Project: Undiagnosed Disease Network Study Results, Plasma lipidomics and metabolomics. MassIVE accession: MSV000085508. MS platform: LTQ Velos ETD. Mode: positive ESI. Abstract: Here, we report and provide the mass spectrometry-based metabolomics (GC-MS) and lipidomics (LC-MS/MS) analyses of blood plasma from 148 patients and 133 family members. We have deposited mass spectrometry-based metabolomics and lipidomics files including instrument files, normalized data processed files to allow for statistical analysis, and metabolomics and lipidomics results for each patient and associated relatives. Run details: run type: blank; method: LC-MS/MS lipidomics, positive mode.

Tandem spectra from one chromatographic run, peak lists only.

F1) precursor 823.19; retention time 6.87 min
m/z (Th) | intensity
554.011 | 28.47
598.150 | 4.60
642.067 | 17.81
686.068 | 31.81
730.099 | 7.92
804.720 | 4.43
806.191 | 100.00

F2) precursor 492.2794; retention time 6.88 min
m/z (Th) | intensity
111.080 | 15.16
113.122 | 13.07
115.030 | 5.76
121.105 | 6.09
123.126 | 18.79
125.117 | 6.01
131.148 | 6.09
139.120 | 8.76
141.064 | 11.41
157.033 | 10.17
181.113 | 7.53
231.192 | 5.34
248.259 | 10.94
253.195 | 5.43
287.136 | 7.10
361.269 | 7.74
362.272 | 43.55
378.355 | 7.92
387.337 | 6.28
404.400 | 8.85
415.276 | 7.15
417.363 | 7.35
418.267 | 7.05
429.322 | 8.48
430.445 | 6.52
432.312 | 32.56
434.423 | 10.52
441.361 | 10.00
445.379 | 5.32
446.363 | 8.39
447.364 | 7.97
457.428 | 15.16
474.396 | 100.00
475.252 | 88.58
477.318 | 10.08
483.715 | 20.43

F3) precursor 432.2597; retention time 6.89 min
m/z (Th) | intensity
99.041 | 4.32
113.124 | 4.61
123.110 | 4.16
302.213 | 4.82
355.258 | 4.37
381.338 | 4.26
397.207 | 11.70
413.470 | 5.94
414.501 | 19.79
415.255 | 100.00

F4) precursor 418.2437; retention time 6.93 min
m/z (Th) | intensity
123.111 | 7.42
127.127 | 4.04
137.127 | 5.16
275.213 | 4.53
277.251 | 5.35
289.265 | 4.64
293.239 | 4.33
307.272 | 4.50
319.358 | 4.15
331.313 | 16.87
359.263 | 13.05
361.194 | 14.14
363.179 | 70.12
373.310 | 9.01
383.316 | 11.69
384.260 | 6.77
401.273 | 100.00
402.323 | 30.22
410.872 | 4.75

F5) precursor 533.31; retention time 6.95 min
m/z (Th) | intensity
227.169 | 5.18
333.336 | 4.58
343.271 | 4.83
347.172 | 6.80
379.195 | 5.93
385.131 | 4.85
401.323 | 5.88
403.176 | 19.91
417.309 | 4.94
419.233 | 7.80
433.254 | 8.80
445.357 | 13.57
456.422 | 5.14
457.360 | 7.39
459.336 | 7.31
469.465 | 4.35
471.463 | 10.51
473.227 | 29.13
474.057 | 12.05
475.223 | 22.02
477.215 | 7.73
487.355 | 11.39
489.393 | 8.41
491.407 | 4.15
497.392 | 19.80
498.284 | 12.38
505.593 | 5.26
514.791 | 13.67
515.411 | 100.00
516.324 | 34.90
524.990 | 39.20
527.481 | 4.76

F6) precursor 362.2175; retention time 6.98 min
m/z (Th) | intensity
95.113 | 5.50
97.096 | 17.23
101.058 | 9.14
111.132 | 8.44
113.127 | 13.24
115.106 | 14.51
123.042 | 11.03
141.171 | 5.10
157.120 | 17.58
169.188 | 4.11
177.190 | 4.59
181.145 | 4.10
215.119 | 4.85
232.147 | 11.02
302.205 | 6.41
303.344 | 4.23
317.363 | 4.92
318.354 | 4.92
326.332 | 6.98
327.277 | 13.04
334.392 | 4.24
344.331 | 34.89
345.195 | 100.00

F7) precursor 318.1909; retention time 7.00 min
m/z (Th) | intensity
95.107 | 5.44
97.089 | 10.07
99.063 | 23.58
101.090 | 7.57
109.148 | 5.13
113.048 | 7.26
115.050 | 7.37
123.140 | 4.57
127.070 | 5.45
141.098 | 4.33
157.031 | 35.33
165.175 | 4.26
169.066 | 10.21
242.985 | 9.50
283.195 | 8.12
301.150 | 100.00

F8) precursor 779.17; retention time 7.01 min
m/z (Th) | intensity
554.014 | 9.55
641.990 | 10.00
649.423 | 5.72
686.093 | 28.59
729.984 | 4.34
760.760 | 4.82
762.130 | 100.00

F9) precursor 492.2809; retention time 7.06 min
m/z (Th) | intensity
109.087 | 8.16
111.121 | 12.35
113.146 | 15.28
115.139 | 9.25
123.135 | 18.84
125.162 | 7.29
131.059 | 5.87
137.128 | 7.84
141.114 | 9.62
151.194 | 6.51
153.131 | 6.47
155.130 | 8.14
157.151 | 18.92
215.065 | 6.28
248.207 | 11.86
319.206 | 7.33
360.269 | 7.72
362.220 | 42.86
378.195 | 5.81
392.402 | 8.36
403.423 | 15.15
404.326 | 9.75
415.344 | 9.39
418.409 | 7.92
425.333 | 12.09
432.155 | 34.74
434.392 | 10.65
436.467 | 7.69
445.308 | 5.82
447.354 | 22.04
456.452 | 14.10
457.254 | 23.86
473.544 | 59.52
474.420 | 100.00
475.263 | 98.95
483.835 | 22.06

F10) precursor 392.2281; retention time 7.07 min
m/z (Th) | intensity
95.118 | 6.86
97.136 | 11.34
99.020 | 25.93
101.098 | 7.85
109.072 | 12.68
113.056 | 31.41
115.117 | 13.73
123.134 | 16.46
125.156 | 8.38
127.108 | 6.88
137.114 | 6.87
139.173 | 7.39
141.128 | 6.06
149.114 | 20.94
150.053 | 7.97
151.192 | 6.17
155.198 | 6.12
157.049 | 20.72
167.097 | 8.91
171.110 | 8.12
195.174 | 7.19
204.163 | 7.59
243.090 | 6.80
262.249 | 14.54
279.235 | 10.15
280.252 | 16.00
329.256 | 9.81
332.337 | 17.03
334.272 | 13.52
341.263 | 9.35
346.243 | 8.50
356.422 | 12.14
357.253 | 30.12
373.374 | 20.18
374.315 | 99.03
375.178 | 100.00

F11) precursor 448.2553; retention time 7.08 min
m/z (Th) | intensity
85.056 | 12.16
95.068 | 7.60
97.037 | 14.10
99.051 | 24.69
109.103 | 9.28
111.146 | 8.19
113.066 | 15.23
115.104 | 15.65
121.083 | 6.94
123.037 | 17.57
125.072 | 7.28
126.900 | 7.24
137.026 | 9.85
139.173 | 9.98
141.068 | 43.57
157.059 | 11.78
169.038 | 34.67
187.172 | 7.80
204.203 | 13.80
289.100 | 28.82
290.196 | 25.88
301.196 | 7.45
307.130 | 8.58
308.256 | 10.41
318.202 | 38.49
329.181 | 6.95
371.020 | 11.83
388.371 | 11.23
390.367 | 6.54
403.276 | 31.07
412.164 | 10.96
413.283 | 38.73
429.451 | 25.96
430.498 | 77.24
431.248 | 100.00
439.873 | 12.02

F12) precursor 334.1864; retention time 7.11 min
m/z (Th) | intensity
81.100 | 4.70
109.148 | 26.12
111.120 | 15.68
113.134 | 21.76
130.968 | 18.90
137.127 | 11.40
141.188 | 12.09
149.019 | 32.76
151.142 | 9.35
153.146 | 7.18
155.204 | 7.78
157.037 | 13.80
167.044 | 18.67
169.167 | 32.01
181.210 | 4.53
183.232 | 6.12
187.085 | 8.23
195.181 | 4.44
204.216 | 17.42
211.269 | 5.65
215.217 | 16.98
219.229 | 5.48
257.197 | 5.86
271.161 | 15.88
274.293 | 12.46
275.134 | 5.13
276.294 | 9.57
288.229 | 6.69
289.341 | 7.20
292.186 | 9.76
298.336 | 10.35
299.199 | 14.86
306.291 | 17.65
316.363 | 91.46
317.277 | 100.00

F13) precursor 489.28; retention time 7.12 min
m/z (Th) | intensity
99.965 | 33.94
109.101 | 100.00
123.041 | 57.07
123.081 | 58.49
123.117 | 50.69
133.086 | 80.52
137.097 | 39.35
139.159 | 41.08
164.934 | 36.40
165.091 | 42.50
197.882 | 35.58
211.094 | 57.46
224.244 | 42.37
336.874 | 32.37
338.103 | 41.81
375.316 | 40.97
396.703 | 43.88
409.296 | 37.26
471.356 | 53.53

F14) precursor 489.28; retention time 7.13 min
m/z (Th) | intensity
283.188 | 4.95
333.300 | 4.08
341.319 | 4.63
359.231 | 11.59
375.433 | 5.22
389.371 | 5.91
401.311 | 11.08
413.375 | 4.40
415.344 | 6.87
429.318 | 14.87
431.298 | 15.39
443.358 | 7.97
445.469 | 5.16
453.371 | 14.03
454.360 | 11.16
470.382 | 7.35
471.385 | 100.00
472.303 | 30.03
480.812 | 37.66

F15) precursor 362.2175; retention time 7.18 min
m/z (Th) | intensity
97.111 | 17.05
98.997 | 17.09
101.101 | 8.46
109.133 | 6.99
111.064 | 9.00
113.102 | 16.79
115.064 | 8.28
123.107 | 8.99
139.087 | 4.77
141.091 | 4.98
157.047 | 11.79
181.171 | 6.83
215.162 | 9.22
231.980 | 11.25
285.224 | 6.93
288.200 | 4.23
299.195 | 5.13
302.278 | 6.98
304.296 | 5.20
326.200 | 6.14
327.154 | 10.19
343.363 | 4.29
344.328 | 40.52
345.236 | 100.00

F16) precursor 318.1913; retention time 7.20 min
m/z (Th) | intensity
97.069 | 11.95
99.061 | 18.97
101.050 | 4.21
109.064 | 5.51
111.075 | 5.50
113.009 | 7.79
115.103 | 7.34
123.059 | 4.80
125.127 | 5.24
127.012 | 4.53
157.033 | 35.45
169.122 | 9.96
243.163 | 7.68
283.133 | 13.15
301.075 | 100.00

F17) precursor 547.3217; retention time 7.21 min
m/z (Th) | intensity
357.303 | 4.14
374.252 | 4.85
377.279 | 4.68
403.208 | 5.82
417.229 | 17.32
419.412 | 4.34
427.225 | 4.05
445.301 | 4.85
447.379 | 4.53
459.375 | 16.71
473.161 | 4.61
485.508 | 5.57
487.298 | 21.11
489.426 | 10.50
501.357 | 7.67
503.403 | 4.53
511.326 | 10.39
512.256 | 7.89
528.797 | 16.67
529.429 | 100.00
530.431 | 55.75

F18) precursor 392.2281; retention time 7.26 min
m/z (Th) | intensity
95.121 | 6.88
99.009 | 26.89
101.056 | 8.63
109.125 | 8.07
111.088 | 9.57
113.060 | 33.48
115.065 | 9.44
123.101 | 9.35
125.014 | 7.68
127.007 | 9.43
141.117 | 7.97
148.992 | 18.23
150.149 | 9.43
153.151 | 5.66
157.102 | 21.10
169.082 | 10.60
245.160 | 5.88
262.117 | 12.60
279.231 | 15.81
280.230 | 22.60
304.182 | 8.44
315.154 | 6.79
329.176 | 8.71
332.234 | 11.15
333.168 | 6.55
334.215 | 11.40
341.177 | 8.01
346.192 | 10.56
347.121 | 6.07
348.248 | 7.01
357.269 | 32.87
364.359 | 8.44
373.331 | 22.35
374.281 | 100.00
375.172 | 91.23
384.275 | 7.53

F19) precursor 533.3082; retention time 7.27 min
m/z (Th) | intensity
343.280 | 6.77
363.165 | 4.98
403.193 | 12.22
416.090 | 4.57
433.264 | 7.18
445.355 | 11.09
456.286 | 4.90
457.284 | 6.57
471.435 | 4.92
473.277 | 25.99
474.303 | 6.13
475.171 | 18.27
477.220 | 7.19
487.514 | 6.17
489.337 | 7.97
497.377 | 12.08
498.319 | 9.22
515.259 | 100.00
516.315 | 25.69
521.978 | 4.05
524.901 | 27.82

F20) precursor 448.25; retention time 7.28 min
m/z (Th) | intensity
97.082 | 16.12
99.065 | 17.76
101.085 | 6.44
109.098 | 8.44
113.080 | 9.69
115.047 | 15.96
123.136 | 10.81
125.078 | 6.81
131.056 | 6.19
141.109 | 42.28
149.031 | 6.62
157.071 | 13.50
169.119 | 22.61
171.110 | 7.78
181.165 | 6.91
187.184 | 6.24
204.207 | 9.22
227.154 | 5.76
243.042 | 6.30
289.216 | 28.24
290.159 | 37.68
308.271 | 9.52
318.261 | 30.83
360.412 | 6.82
371.073 | 8.73
385.162 | 11.99
388.374 | 8.57
397.300 | 6.48
403.260 | 21.49
413.205 | 22.57
429.361 | 8.89
430.293 | 52.34
431.187 | 100.00
431.934 | 7.07
439.692 | 6.97
440.393 | 9.16

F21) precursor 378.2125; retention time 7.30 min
m/z (Th) | intensity
83.007 | 7.94
85.108 | 11.98
93.066 | 9.22
99.061 | 72.85
101.104 | 21.79
111.128 | 34.72
113.026 | 54.33
115.126 | 51.05
123.123 | 29.97
125.150 | 16.76
131.121 | 6.57
137.107 | 19.66
141.152 | 26.52
142.178 | 9.14
155.062 | 13.69
157.071 | 38.59
171.144 | 12.74
191.125 | 7.25
195.184 | 6.09
203.241 | 6.82
248.150 | 52.23
252.194 | 6.89
290.341 | 7.45
295.354 | 7.07
304.147 | 5.95
311.152 | 7.47
318.243 | 12.60
325.366 | 8.19
332.325 | 10.41
336.264 | 6.35
342.251 | 16.77
343.272 | 18.11
359.662 | 14.27
360.335 | 77.18
361.215 | 100.00
363.249 | 10.11

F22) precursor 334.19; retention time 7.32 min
m/z (Th) | intensity
97.108 | 25.66
99.099 | 24.82
109.122 | 16.98
113.055 | 19.61
115.150 | 22.27
121.124 | 4.71
123.164 | 11.00
125.170 | 8.66
127.164 | 4.07
131.057 | 11.65
139.159 | 8.13
141.133 | 14.09
149.106 | 13.88
153.172 | 4.06
155.198 | 5.87
157.139 | 17.32
161.210 | 5.98
167.155 | 18.79
169.130 | 8.48
171.144 | 18.35
187.233 | 5.89
199.132 | 4.22
204.223 | 8.56
215.265 | 11.50
241.192 | 6.54
257.214 | 9.21
274.205 | 12.06
276.205 | 7.05
288.215 | 4.73
289.122 | 5.30
290.161 | 7.66
292.333 | 7.17
299.045 | 27.09
306.280 | 11.69
316.272 | 63.73
317.127 | 100.00

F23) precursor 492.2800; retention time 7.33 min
m/z (Th) | intensity
99.103 | 3.91
111.036 | 4.10
113.018 | 8.04
114.974 | 4.55
123.068 | 7.18
125.115 | 3.19
137.169 | 4.72
139.120 | 3.96
141.072 | 3.14
155.189 | 3.41
157.104 | 7.06
171.140 | 2.86
173.164 | 2.92
248.215 | 5.61
319.208 | 2.98
362.291 | 20.44
391.267 | 3.84
404.300 | 4.16
417.262 | 3.12
418.226 | 2.92
429.344 | 4.33
430.392 | 3.19
432.341 | 14.66
434.355 | 4.33
435.176 | 3.71
439.265 | 3.48
441.268 | 3.38
446.436 | 3.91
447.384 | 11.40
457.361 | 16.77
473.319 | 17.75
474.346 | 46.31
475.291 | 47.78
477.303 | 3.18
483.747 | 11.21
492.287 | 100.00

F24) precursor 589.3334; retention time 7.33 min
m/z (Th) | intensity
95.940 | 32.41
97.064 | 44.49
99.044 | 43.16
99.058 | 28.20
101.059 | 38.46
109.100 | 62.17
111.081 | 33.93
115.854 | 31.56
123.041 | 100.00
123.080 | 64.71
137.057 | 46.69
181.084 | 99.63
185.865 | 27.74
195.099 | 45.74
197.079 | 66.14
255.121 | 58.24
286.159 | 36.65
424.522 | 35.83
501.431 | 59.38
524.930 | 27.72
545.479 | 49.12

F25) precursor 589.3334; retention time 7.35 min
m/z (Th) | intensity
227.187 | 5.92
273.193 | 6.35
315.294 | 7.23
327.226 | 7.52
343.215 | 6.02
345.307 | 7.67
357.287 | 6.73
361.269 | 6.06
389.287 | 6.21
399.274 | 7.47
401.281 | 12.55
415.350 | 5.14
441.173 | 5.23
443.332 | 6.60
457.195 | 6.61
459.286 | 30.83
473.401 | 7.53
487.147 | 5.99
489.413 | 5.83
491.186 | 6.99
499.137 | 5.57
501.330 | 25.60
513.379 | 9.27
514.586 | 5.70
515.319 | 9.25
526.521 | 6.14
527.409 | 7.28
529.278 | 30.05
531.424 | 21.01
543.369 | 13.22
545.231 | 14.64
553.491 | 20.12
554.297 | 20.34
570.599 | 15.42
571.433 | 100.00
572.377 | 34.39

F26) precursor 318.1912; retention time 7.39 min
m/z (Th) | intensity
97.033 | 11.48
99.060 | 22.18
101.053 | 5.59
109.083 | 6.87
111.143 | 4.61
113.083 | 7.39
115.044 | 8.27
123.083 | 4.53
125.137 | 5.60
127.054 | 5.12
141.085 | 5.20
157.080 | 39.40
169.094 | 9.90
203.100 | 4.59
243.095 | 5.53
283.149 | 7.52
301.140 | 100.00
318.195 | 20.54

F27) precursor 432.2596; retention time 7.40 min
m/z (Th) | intensity
113.045 | 6.73
127.081 | 4.56
302.282 | 4.75
355.247 | 5.77
369.205 | 4.15
397.322 | 8.47
414.363 | 14.83
415.263 | 100.00

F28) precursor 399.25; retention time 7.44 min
m/z (Th) | intensity
199.069 | 15.59
299.179 | 100.00
381.300 | 6.37
399.252 | 10.32

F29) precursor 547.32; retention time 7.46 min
m/z (Th) | intensity
123.073 | 4.79
259.263 | 5.13
303.207 | 4.37
343.304 | 6.22
357.231 | 4.31
359.217 | 4.77
375.259 | 4.24
389.236 | 5.05
391.260 | 4.59
393.301 | 4.49
415.224 | 5.27
417.221 | 19.97
445.308 | 4.81
447.347 | 4.45
459.360 | 18.50
471.347 | 6.20
473.292 | 6.20
475.237 | 6.08
485.473 | 8.17
487.163 | 23.25
489.305 | 15.27
501.425 | 5.93
502.539 | 4.80
503.328 | 8.58
511.483 | 8.27
512.358 | 12.50
515.388 | 4.95
528.651 | 15.91
529.397 | 100.00
530.342 | 65.42
538.624 | 6.13

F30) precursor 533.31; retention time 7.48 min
m/z (Th) | intensity
321.155 | 5.45
343.149 | 5.56
347.309 | 5.94
361.225 | 5.47
375.212 | 4.59
389.247 | 4.58
403.188 | 20.24
405.419 | 4.94
413.131 | 4.40
415.217 | 4.23
419.325 | 7.51
429.298 | 4.08
431.301 | 4.77
433.256 | 7.15
445.369 | 10.60
456.274 | 5.74
457.421 | 5.81
459.309 | 5.90
471.401 | 6.18
473.302 | 26.15
474.047 | 6.05
475.247 | 18.91
477.330 | 4.91
487.392 | 9.86
489.285 | 9.06
497.363 | 12.82
498.368 | 10.26
515.306 | 100.00
516.231 | 36.62
521.938 | 4.61
524.938 | 31.91
527.547 | 8.06

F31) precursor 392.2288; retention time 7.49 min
m/z (Th) | intensity
95.127 | 8.48
97.108 | 12.38
99.060 | 27.98
101.058 | 9.28
111.108 | 8.60
113.045 | 18.57
115.091 | 14.07
127.056 | 11.36
131.123 | 4.46
141.122 | 16.06
149.114 | 12.12
150.133 | 7.33
153.157 | 5.71
157.017 | 21.26
167.104 | 7.86
169.191 | 8.02
171.024 | 5.69
181.180 | 5.59
227.195 | 5.47
262.216 | 6.41
279.184 | 11.24
280.110 | 17.41
315.338 | 4.70
329.202 | 11.76
332.222 | 15.81
334.279 | 7.45
341.358 | 8.06
346.358 | 7.46
348.315 | 4.85
349.216 | 5.66
356.222 | 9.49
357.256 | 37.10
364.376 | 4.59
373.410 | 27.11
374.347 | 100.00
375.206 | 73.15

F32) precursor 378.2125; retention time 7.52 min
m/z (Th) | intensity
97.132 | 33.85
99.034 | 44.88
109.076 | 5.38
111.140 | 18.93
113.097 | 41.16
115.058 | 48.05
123.073 | 27.50
125.131 | 9.77
137.103 | 11.14
139.127 | 9.42
141.179 | 30.23
142.174 | 12.22
155.128 | 16.58
157.077 | 23.40
167.081 | 9.56
179.209 | 5.74
222.171 | 6.40
231.091 | 6.06
248.033 | 25.51
288.342 | 6.24
290.356 | 11.48
300.227 | 5.70
303.155 | 5.36
311.291 | 8.89
315.254 | 10.03
318.160 | 13.51
320.364 | 12.82
322.114 | 6.34
327.164 | 9.20
332.386 | 8.13
336.203 | 8.10
342.289 | 9.09
343.193 | 14.57
359.731 | 20.54
360.416 | 100.00
361.259 | 78.61

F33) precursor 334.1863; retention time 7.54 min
m/z (Th) | intensity
95.086 | 37.75
97.065 | 100.00
99.044 | 72.05
101.060 | 95.41
109.065 | 46.48
109.100 | 27.39
111.044 | 50.97
113.060 | 52.36
115.076 | 64.64
123.079 | 56.53
131.070 | 70.23
137.097 | 33.92
141.090 | 31.00
169.086 | 67.21
202.059 | 30.86
215.127 | 78.64
274.179 | 30.78
316.191 | 58.95

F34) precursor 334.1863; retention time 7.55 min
m/z (Th) | intensity
97.046 | 32.87
99.082 | 20.54
101.059 | 33.85
109.103 | 14.54
111.116 | 22.17
113.098 | 24.83
115.022 | 37.99
123.141 | 15.01
141.118 | 5.08
143.076 | 4.11
149.167 | 10.45
155.184 | 9.69
157.101 | 19.39
162.899 | 8.05
165.167 | 5.34
167.049 | 8.14
169.057 | 24.95
171.157 | 25.26
183.162 | 7.33
185.114 | 4.79
204.162 | 11.40
206.177 | 4.87
207.134 | 6.08
215.207 | 15.92
257.060 | 15.63
271.170 | 4.06
274.212 | 4.44
276.211 | 5.36
281.053 | 5.12
283.191 | 4.55
288.211 | 4.53
289.268 | 5.92
292.339 | 8.38
299.191 | 19.84
316.253 | 83.82
317.195 | 100.00

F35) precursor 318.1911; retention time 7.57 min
m/z (Th) | intensity
95.115 | 6.58
97.074 | 14.26
99.069 | 21.41
101.135 | 7.21
109.081 | 7.42
113.109 | 6.98
115.133 | 8.17
123.131 | 5.60
125.167 | 4.92
127.099 | 5.00
141.125 | 4.45
155.103 | 5.41
157.134 | 36.28
169.167 | 11.64
171.075 | 4.47
243.114 | 6.56
283.160 | 8.85
301.168 | 100.00

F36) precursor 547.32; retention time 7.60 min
m/z (Th) | intensity
245.181 | 4.69
357.159 | 4.90
393.296 | 4.27
417.343 | 19.68
443.381 | 4.13
459.405 | 16.04
471.329 | 5.24
473.366 | 5.39
485.557 | 8.54
487.264 | 17.93
489.412 | 11.26
501.504 | 7.35
503.435 | 6.85
511.537 | 9.97
512.363 | 10.26
528.543 | 10.62
529.443 | 100.00
530.375 | 56.95

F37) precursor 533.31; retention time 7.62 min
m/z (Th) | intensity
123.114 | 5.10
137.085 | 4.76
307.154 | 4.32
343.286 | 5.79
345.280 | 6.04
347.254 | 7.88
361.262 | 4.48
387.261 | 4.07
401.337 | 4.08
403.241 | 20.00
415.997 | 5.52
419.267 | 4.35
433.397 | 9.23
445.307 | 18.50
455.437 | 4.53
457.296 | 5.61
459.322 | 7.84
471.475 | 8.20
473.317 | 30.25
474.109 | 8.80
475.197 | 25.96
487.560 | 16.72
489.446 | 8.53
492.781 | 8.42
497.383 | 14.52
498.429 | 9.03
505.543 | 5.72
514.341 | 8.80
515.435 | 100.00
516.336 | 38.49
522.058 | 5.19
524.785 | 41.03
525.465 | 7.38

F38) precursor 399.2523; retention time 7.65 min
m/z (Th) | intensity
98.984 | 8.05
101.096 | 13.20
123.042 | 5.08
125.000 | 5.90
143.010 | 19.47
199.073 | 100.00
213.055 | 5.68
243.099 | 4.02
267.120 | 6.60
296.295 | 6.70
299.162 | 21.66
381.315 | 6.11

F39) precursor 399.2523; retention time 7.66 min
m/z (Th) | intensity
199.057 | 15.19
299.149 | 100.00
381.260 | 7.74
399.248 | 12.40

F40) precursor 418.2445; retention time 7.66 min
m/z (Th) | intensity
123.081 | 4.24
360.839 | 100.00
